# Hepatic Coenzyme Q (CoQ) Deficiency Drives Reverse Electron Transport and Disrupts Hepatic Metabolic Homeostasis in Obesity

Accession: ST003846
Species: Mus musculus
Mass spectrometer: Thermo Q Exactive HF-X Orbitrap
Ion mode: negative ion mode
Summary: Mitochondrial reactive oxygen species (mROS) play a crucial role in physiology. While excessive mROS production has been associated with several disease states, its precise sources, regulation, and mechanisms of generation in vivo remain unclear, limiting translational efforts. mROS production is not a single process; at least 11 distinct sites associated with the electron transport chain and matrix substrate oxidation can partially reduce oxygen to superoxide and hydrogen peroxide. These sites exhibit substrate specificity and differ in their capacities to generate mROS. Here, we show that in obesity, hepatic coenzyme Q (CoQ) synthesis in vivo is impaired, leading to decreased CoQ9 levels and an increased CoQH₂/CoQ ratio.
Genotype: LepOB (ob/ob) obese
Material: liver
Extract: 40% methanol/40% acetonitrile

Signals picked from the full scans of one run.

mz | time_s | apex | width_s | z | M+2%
130.051 | 246 | 1.7e4 | 7 | - | -
180.813 | 246 | 1.5e4 | 20 | - | -
328.984 | 248 | 4.7e4 | 46 | - | -
180.943 | 248 | 4.3e4 | 32 | - | -
181.917 | 248 | 4.0e4 | 15 | - | -
157.012 | 248 | 4.0e4 | 7 | - | -
173.009 | 248 | 2.6e4 | 17 | - | -
74.025 | 248 | 1.4e4 | 8 | - | -
126.020 | 249 | 1.5e4 | 10 | - | -
236.953 | 251 | 2.5e4 | 54 | - | -
144.030 | 251 | 2.1e4 | 9 | - | -
159.030 | 251 | 1.9e4 | 6 | - | -
102.020 | 251 | 1.7e4 | 19 | - | -
132.841 | 251 | 1.5e4 | 13 | - | -
138.023 | 252 | 5.5e4 | 7 | - | -
281.928 | 254 | 1.2e5 | 6 | - | -
141.048 | 254 | 2.9e4 | 7 | - | -
246.981 | 255 | 1.2e5 | 45 | - | -
176.984 | 255 | 9.6e4 | 49 | - | -
286.974 | 255 | 7.0e4 | 18 | - | -
240.964 | 255 | 5.5e4 | 15 | - | -
322.968 | 255 | 5.1e4 | 44 | - | -
142.996 | 255 | 4.4e4 | 43 | - | -
183.029 | 255 | 3.7e4 | 6 | - | -
96.020 | 255 | 3.4e4 | 6 | - | -
362.960 | 255 | 3.1e4 | 42 | - | -
386.921 | 255 | 2.5e4 | 9 | - | -
283.926 | 255 | 2.4e4 | 6 | - | -
428.932 | 255 | 2.0e4 | 28 | - | -
147.066 | 255 | 2.0e4 | 6 | - | -
214.833 | 255 | 1.7e4 | 19 | - | -
198.966 | 255 | 1.4e4 | 25 | - | -
165.006 | 255 | 1.3e4 | 6 | - | -
262.908 | 255 | 1.2e4 | 7 | - | -
154.018 | 256 | 1.3e5 | 7 | - | -
310.935 | 256 | 6.5e4 | 9 | - | -
280.957 | 256 | 4.6e4 | 13 | - | -
346.929 | 256 | 3.8e4 | 14 | - | -
163.025 | 256 | 3.2e4 | 10 | - | -
185.013 | 256 | 3.1e4 | 10 | - | -
304.918 | 256 | 3.0e4 | 10 | - | -
144.976 | 256 | 2.8e4 | 15 | - | -
392.938 | 256 | 2.6e4 | 7 | - | -
264.926 | 256 | 2.5e4 | 9 | - | -
368.977 | 256 | 2.3e4 | 44 | - | -
370.890 | 256 | 2.0e4 | 9 | - | -
416.899 | 256 | 1.6e4 | 7 | - | -
434.949 | 256 | 1.5e4 | 18 | - | -
410.882 | 256 | 1.3e4 | 7 | - | -
452.893 | 256 | 1.3e4 | 7 | - | -
474.941 | 256 | 1.2e4 | 7 | - | -
188.940 | 258 | 1.2e5 | 9 | - | -
270.943 | 258 | 1.2e5 | 9 | - | -
162.960 | 258 | 1.1e5 | 9 | - | -
132.982 | 258 | 1.1e5 | 10 | - | -
228.932 | 258 | 1.0e5 | 9 | - | -
100.986 | 258 | 7.3e4 | 8 | - | -
90.971 | 258 | 5.5e4 | 8 | - | -
294.904 | 258 | 5.1e4 | 9 | - | -
352.946 | 258 | 4.4e4 | 17 | - | -
376.907 | 258 | 3.6e4 | 9 | - | -
334.896 | 258 | 3.0e4 | 6 | - | -
198.954 | 258 | 2.8e4 | 9 | - | -
182.989 | 258 | 2.3e4 | 10 | - | -
211.040 | 258 | 1.9e4 | 6 | - | -
400.868 | 258 | 1.7e4 | 7 | - | -
458.910 | 258 | 1.6e4 | 7 | - | -
165.034 | 259 | 1.4e5 | 5 | - | -
196.995 | 259 | 8.0e4 | 46 | - | -
205.833 | 259 | 6.6e4 | 13 | - | -
114.902 | 259 | 6.0e4 | 17 | - | -
203.835 | 259 | 6.0e4 | 18 | - | -
95.980 | 259 | 5.3e4 | 47 | 1 | -
232.925 | 259 | 4.4e4 | 50 | - | -
206.031 | 259 | 4.1e4 | 8 | - | -
174.955 | 259 | 3.7e4 | 18 | - | -
96.978 | 259 | 3.1e4 | 51 | - | -
195.906 | 259 | 2.9e4 | 53 | - | -
99.926 | 259 | 2.5e4 | 29 | - | -
134.973 | 259 | 2.3e4 | 14 | - | -
116.900 | 259 | 2.2e4 | 18 | - | -
116.899 | 259 | 1.8e4 | 23 | - | -
207.830 | 259 | 1.6e4 | 18 | - | -
336.776 | 259 | 1.4e4 | 32 | - | -
340.020 | 261 | 6.5e4 | 5 | - | -
246.003 | 261 | 6.4e4 | 5 | - | -
376.968 | 261 | 6.2e4 | 5 | - | -
208.985 | 261 | 6.2e4 | 7 | - | -
143.916 | 261 | 5.8e4 | 25 | - | -
204.088 | 261 | 5.2e4 | 7 | - | -
155.046 | 261 | 5.0e4 | 7 | - | -
207.990 | 261 | 3.6e4 | 6 | - | -
149.046 | 261 | 3.4e4 | 8 | - | -
116.035 | 261 | 3.2e4 | 7 | - | -
393.000 | 261 | 2.6e4 | 5 | - | -
177.041 | 261 | 2.2e4 | 8 | - | -
113.025 | 261 | 1.5e4 | 10 | - | -
98.025 | 261 | 1.4e4 | 11 | - | -
310.997 | 262 | 1.0e5 | 6 | - | -
261.029 | 262 | 1.0e5 | 7 | - | -
252.066 | 262 | 7.3e4 | 6 | - | -
139.051 | 262 | 6.5e4 | 5 | - | -
457.993 | 262 | 5.2e4 | 5 | - | -
345.098 | 262 | 3.3e4 | 16 | - | -
187.098 | 262 | 2.3e4 | 32 | - | -
123.957 | 263 | 7.3e4 | 5 | - | -
165.019 | 263 | 3.3e4 | 29 | - | -
180.943 | 263 | 2.6e4 | 18 | - | -
815.029 | 263 | 2.4e4 | 11 | - | -
670.026 | 263 | 1.2e4 | 11 | - | -
668.030 | 264 | 4.0e4 | 11 | - | -
793.048 | 264 | 3.5e4 | 10 | - | -
212.835 | 264 | 1.7e4 | 47 | - | -
940.045 | 264 | 1.6e4 | 6 | - | -
80.965 | 264 | 1.6e4 | 5 | - | -
646.049 | 266 | 8.4e4 | 9 | - | -
316.035 | 266 | 8.1e4 | 30 | - | -
624.067 | 266 | 8.1e4 | 9 | 1 | 17
771.066 | 266 | 6.0e4 | 9 | - | -
81.953 | 266 | 4.6e4 | 14 | - | -
749.084 | 266 | 4.1e4 | 7 | - | -
396.019 | 266 | 3.7e4 | 12 | - | -
896.081 | 266 | 3.4e4 | 9 | - | -
250.022 | 266 | 3.0e4 | 7 | - | -
123.953 | 266 | 2.8e4 | 7 | - | -
347.113 | 266 | 2.6e4 | 15 | - | -
874.098 | 266 | 2.4e4 | 6 | - | -
223.933 | 266 | 2.4e4 | 10 | - | -
918.062 | 266 | 2.1e4 | 10 | - | -
374.037 | 266 | 1.8e4 | 6 | - | -
773.061 | 266 | 1.7e4 | 6 | - | -
648.044 | 266 | 1.6e4 | 9 | - | -
304.035 | 266 | 1.3e4 | 11 | - | -
123.957 | 267 | 9.3e4 | 11 | - | -
124.023 | 267 | 3.4e4 | 17 | - | -
283.068 | 267 | 2.2e4 | 10 | - | -
408.083 | 267 | 2.2e4 | 9 | - | -
312.087 | 268 | 1.2e5 | 10 | 1 | -
124.083 | 268 | 9.9e4 | 7 | - | -
135.093 | 268 | 4.4e4 | 51 | - | -
124.029 | 268 | 3.9e4 | 6 | - | -
123.985 | 268 | 3.0e4 | 6 | - | -
134.894 | 268 | 2.9e4 | 6 | - | -
238.757 | 268 | 1.5e4 | 10 | - | -
123.932 | 269 | 1.2e5 | 5 | - | -
124.058 | 269 | 1.1e5 | 11 | - | -
105.955 | 269 | 8.0e4 | 109 | - | -
124.084 | 269 | 3.6e4 | 9 | - | -
124.069 | 269 | 3.0e4 | 11 | - | -
114.936 | 269 | 2.2e4 | 47 | - | -
180.813 | 269 | 1.6e4 | 35 | - | -
491.116 | 269 | 1.4e4 | 5 | - | -
245.950 | 269 | 1.4e4 | 24 | - | -
763.129 | 269 | 1.4e4 | 7 | - | -
149.108 | 271 | 1.1e5 | 47 | 1 | -
212.091 | 271 | 5.9e4 | 11 | - | -
196.073 | 271 | 5.8e4 | 12 | - | -
123.996 | 271 | 5.6e4 | 11 | - | -
181.917 | 271 | 3.4e4 | 10 | - | -
277.084 | 271 | 3.4e4 | 11 | - | -
513.098 | 271 | 3.3e4 | 7 | - | -
638.113 | 271 | 2.9e4 | 7 | - | -
102.056 | 271 | 2.5e4 | 12 | - | -
616.131 | 271 | 2.3e4 | 7 | - | -
241.086 | 271 | 2.0e4 | 9 | - | -
132.896 | 271 | 1.9e4 | 55 | - | -
205.160 | 271 | 1.7e4 | 31 | - | -
128.008 | 271 | 1.7e4 | 12 | - | -
145.062 | 271 | 1.6e4 | 14 | - | -
315.051 | 271 | 1.5e4 | 48 | - | -
785.111 | 271 | 1.5e4 | 5 | - | -
125.072 | 271 | 1.5e4 | 11 | - | -
102.064 | 271 | 1.4e4 | 29 | - | -
270.893 | 271 | 1.3e4 | 17 | - | -
366.134 | 271 | 1.3e4 | 28 | - | -
660.095 | 272 | 1.6e4 | 9 | - | -
171.066 | 272 | 1.3e4 | 31 | - | -
334.069 | 272 | 1.3e4 | 9 | - | -
125.013 | 273 | 3.8e4 | 29 | - | -
165.041 | 273 | 2.5e4 | 18 | - | -
132.840 | 273 | 1.3e4 | 11 | - | -
103.957 | 274 | 1.5e5 | 39 | - | -
82.030 | 274 | 1.0e5 | 94 | - | -
287.052 | 274 | 4.8e4 | 15 | - | -
236.879 | 274 | 4.4e4 | 32 | - | -
146.908 | 274 | 4.0e4 | 61 | - | -
111.020 | 274 | 2.6e4 | 14 | - | -
128.072 | 274 | 2.0e4 | 9 | - | -
121.030 | 276 | 1.5e5 | 163 | - | -
149.945 | 276 | 1.5e5 | 109 | - | -
271.888 | 276 | 1.4e5 | 31 | - | -
457.993 | 276 | 5.3e4 | 24 | - | -
236.759 | 276 | 5.3e4 | 25 | - | -
179.038 | 276 | 5.1e4 | 130 | - | -
246.003 | 276 | 4.5e4 | 20 | - | -
238.878 | 276 | 4.1e4 | 39 | - | -
181.010 | 276 | 4.0e4 | 20 | - | -
142.999 | 276 | 2.6e4 | 9 | - | -
123.991 | 276 | 2.5e4 | 8 | - | -
267.091 | 276 | 1.9e4 | 45 | - | -
